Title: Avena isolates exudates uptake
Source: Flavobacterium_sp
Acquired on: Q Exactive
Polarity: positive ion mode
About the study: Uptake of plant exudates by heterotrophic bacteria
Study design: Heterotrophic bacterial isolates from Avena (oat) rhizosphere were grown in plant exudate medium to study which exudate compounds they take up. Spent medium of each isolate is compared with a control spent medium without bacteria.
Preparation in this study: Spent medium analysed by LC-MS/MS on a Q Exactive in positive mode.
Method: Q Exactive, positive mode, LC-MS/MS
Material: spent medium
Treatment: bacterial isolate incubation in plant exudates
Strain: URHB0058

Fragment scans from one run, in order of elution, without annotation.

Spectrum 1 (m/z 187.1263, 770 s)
{187.1267, 37}, {88.0224, 100}, {83.0865, 15}

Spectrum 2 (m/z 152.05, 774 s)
{152.0477, 100}, {68.9460, 3}, {59.0740, 38}, {58.9961, 3}, {58.0662, 32}

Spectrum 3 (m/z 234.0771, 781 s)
{234.0775, 55}, {144.9935, 100}, {112.0741, 31}

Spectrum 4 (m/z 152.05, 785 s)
{152.0477, 100}, {89.0608, 3}, {65.0158, 3}, {59.0740, 41}, {58.0662, 21}

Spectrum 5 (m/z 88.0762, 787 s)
{88.0766, 100}, {72.0818, 12}, {72.0455, 6}, {70.0661, 34}

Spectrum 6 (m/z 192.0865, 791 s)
{192.0869, 54}, {174.0770, 13}, {146.0816, 29}, {132.0659, 100}, {114.0553, 4},
{88.0402, 6}, {60.0453, 5}

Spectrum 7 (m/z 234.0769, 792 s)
{234.0777, 50}, {144.9934, 100}, {112.0739, 29}

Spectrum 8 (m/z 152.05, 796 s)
{152.0477, 100}, {118.9571, 4}, {76.0497, 3}, {59.0740, 42}, {58.0662, 36},
{50.8965, 3}

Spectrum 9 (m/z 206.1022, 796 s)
{206.1029, 100}, {189.0950, 1}, {188.0922, 21}, {171.0853, 1}, {170.0817, 20},
{152.0711, 8}, {149.0238, 7}, {142.0354, 1}, {140.0711, 7}, {134.0607, 3},
{132.0658, 1}, {124.0763, 3}, {122.0606, 12}, {116.0534, 4}, {114.0557, 2},
{110.0605, 8}, {84.0451, 1}, {80.0503, 6}, {60.0455, 7}, {57.0709, 1}

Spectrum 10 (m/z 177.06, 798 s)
{149.0240, 10}, {132.0659, 5}, {117.0298, 12}, {88.0223, 6}, {74.0246, 14},
{61.0407, 100}

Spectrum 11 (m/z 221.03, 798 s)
{160.9938, 100}, {142.9832, 6}, {117.9880, 59}, {105.0043, 18}, {87.9778, 26},
{62.9826, 9}

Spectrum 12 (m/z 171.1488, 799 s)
{171.1496, 91}, {89.0717, 100}, {83.0864, 13}, {72.0454, 56}

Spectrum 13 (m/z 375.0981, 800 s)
{215.0727, 4}, {199.0441, 86}, {139.0119, 33}, {83.0224, 100}

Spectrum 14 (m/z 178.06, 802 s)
{134.0564, 5}, {117.0300, 14}, {74.0246, 13}, {61.0407, 100}

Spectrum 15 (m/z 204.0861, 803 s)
{204.0872, 100}, {158.0816, 69}, {149.0237, 10}, {130.0502, 9}, {114.0555, 51},
{103.0396, 14}, {102.0558, 9}, {70.0661, 29}, {56.0505, 3}

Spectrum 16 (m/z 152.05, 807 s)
{152.0476, 100}, {108.0265, 3}, {59.0740, 40}, {58.9462, 2}, {58.0662, 24}

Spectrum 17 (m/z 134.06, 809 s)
{117.0301, 17}, {99.0197, 7}, {74.0246, 100}, {61.0407, 93}

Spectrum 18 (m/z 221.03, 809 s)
{160.9938, 100}, {117.9881, 56}, {105.0044, 14}, {87.9778, 29}, {62.9828, 6}

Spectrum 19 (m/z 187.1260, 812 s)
{187.1269, 32}, {88.0224, 100}, {83.0864, 12}

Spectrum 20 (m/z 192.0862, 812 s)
{192.0839, 33}, {146.0814, 100}, {132.0659, 62}, {130.9202, 4}, {128.0712, 17},
{98.0611, 5}, {88.0402, 33}

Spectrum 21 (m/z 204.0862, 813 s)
{204.0872, 100}, {158.0816, 61}, {149.0236, 13}, {130.0507, 4}, {114.0555, 49},
{103.0397, 14}, {102.0558, 12}, {70.0661, 27}, {56.0505, 5}

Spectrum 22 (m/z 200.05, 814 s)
{139.0117, 16}, {83.0225, 100}, {74.0973, 8}

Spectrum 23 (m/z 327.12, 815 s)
{327.1185, 41}, {309.1042, 5}, {175.0875, 5}, {174.9925, 28}, {150.0840, 6},
{98.9849, 100}, {82.9689, 5}

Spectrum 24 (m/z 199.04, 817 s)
{139.0117, 17}, {83.0224, 100}, {74.0973, 14}

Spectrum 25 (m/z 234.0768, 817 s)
{234.0774, 66}, {222.8270, 4}, {145.9965, 5}, {144.9933, 100}, {112.0739, 38},
{72.0816, 5}

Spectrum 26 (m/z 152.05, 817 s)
{152.0476, 100}, {89.0606, 3}, {59.0740, 35}, {58.0662, 28}, {51.0770, 2}

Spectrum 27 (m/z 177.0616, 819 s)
{149.0239, 44}, {117.0296, 8}, {98.9848, 9}, {88.0224, 34}, {74.0247, 12},
{66.0401, 5}, {61.0406, 100}

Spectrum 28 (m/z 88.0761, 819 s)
{88.0765, 100}, {72.0817, 11}, {72.0453, 5}, {70.0661, 34}

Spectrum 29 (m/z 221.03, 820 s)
{212.8351, 5}, {160.9937, 100}, {117.9880, 62}, {115.9160, 5}, {106.0936, 4},
{105.0045, 17}, {87.9779, 34}, {62.9827, 7}

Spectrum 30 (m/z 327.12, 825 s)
{327.1167, 19}, {251.0020, 6}, {216.1364, 5}, {174.9928, 21}, {152.0760, 5},
{121.9606, 5}, {106.1437, 5}, {98.9849, 100}

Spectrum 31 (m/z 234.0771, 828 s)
{234.0770, 62}, {144.9932, 100}, {112.0741, 31}, {72.0816, 9}

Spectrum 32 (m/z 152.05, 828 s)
{152.0478, 100}, {147.9944, 3}, {59.0740, 32}, {58.0662, 28}

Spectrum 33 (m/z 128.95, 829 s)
{128.9539, 31}, {111.0559, 4}, {84.0453, 100}, {62.9828, 10}

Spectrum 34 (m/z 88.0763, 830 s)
{88.0766, 100}, {72.0817, 11}, {72.0453, 6}, {70.0661, 32}

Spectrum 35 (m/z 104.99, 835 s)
{88.0768, 59}, {70.0662, 100}, {68.0162, 23}, {60.0818, 61}

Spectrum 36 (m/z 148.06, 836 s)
{130.0503, 20}, {121.0290, 20}, {102.0558, 36}, {84.0453, 100}

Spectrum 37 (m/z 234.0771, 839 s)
{234.0779, 38}, {144.9934, 100}, {128.9539, 4}, {112.0738, 34}

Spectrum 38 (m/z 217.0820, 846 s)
{217.0824, 27}, {189.0875, 100}, {173.0812, 9}, {171.0770, 8}, {155.0704, 9},
{143.0822, 28}, {111.0448, 7}, {102.0557, 96}, {69.9874, 5}, {58.0662, 9}

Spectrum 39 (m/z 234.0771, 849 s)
{234.0777, 54}, {144.9934, 100}, {112.0738, 34}

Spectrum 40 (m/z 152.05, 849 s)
{152.0478, 100}, {101.9590, 3}, {59.0740, 28}, {58.0662, 31}

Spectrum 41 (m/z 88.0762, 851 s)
{88.0765, 100}, {72.0817, 10}, {72.0454, 5}, {70.0661, 31}

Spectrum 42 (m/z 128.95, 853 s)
{84.0452, 100}, {64.9036, 12}, {62.9827, 36}

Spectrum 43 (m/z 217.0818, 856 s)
{217.0826, 17}, {189.0873, 91}, {171.0767, 15}, {143.0819, 31}, {102.0556, 100},
{70.0660, 5}, {58.0662, 12}

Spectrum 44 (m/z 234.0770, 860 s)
{234.0774, 47}, {182.2183, 4}, {144.9933, 100}, {112.0740, 36}

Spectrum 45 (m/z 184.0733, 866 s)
{184.0739, 100}, {125.0005, 31}, {86.0972, 68}, {60.0818, 10}

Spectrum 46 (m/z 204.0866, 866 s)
{204.0872, 100}, {158.0817, 66}, {149.0235, 23}, {114.0556, 52}, {103.0397, 11},
{102.0556, 10}, {70.0662, 29}, {57.0709, 4}

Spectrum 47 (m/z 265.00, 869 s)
{265.0035, 55}, {256.0038, 10}, {241.9878, 100}, {223.9780, 28}, {130.0088, 6}

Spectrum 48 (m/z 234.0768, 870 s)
{234.0777, 40}, {144.9935, 100}, {112.0738, 30}

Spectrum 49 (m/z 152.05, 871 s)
{152.0477, 100}, {109.0153, 3}, {59.0741, 36}, {58.0662, 27}

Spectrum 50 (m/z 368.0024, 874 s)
{368.0031, 100}, {321.9968, 8}, {295.1313, 7}, {285.1160, 7}, {278.0064, 10},
{121.0745, 7}, {109.0460, 7}, {90.9455, 7}, {59.0614, 15}

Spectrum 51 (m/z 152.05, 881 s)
{152.0476, 100}, {93.9981, 2}, {93.9867, 2}, {59.0739, 31}, {58.0662, 32}
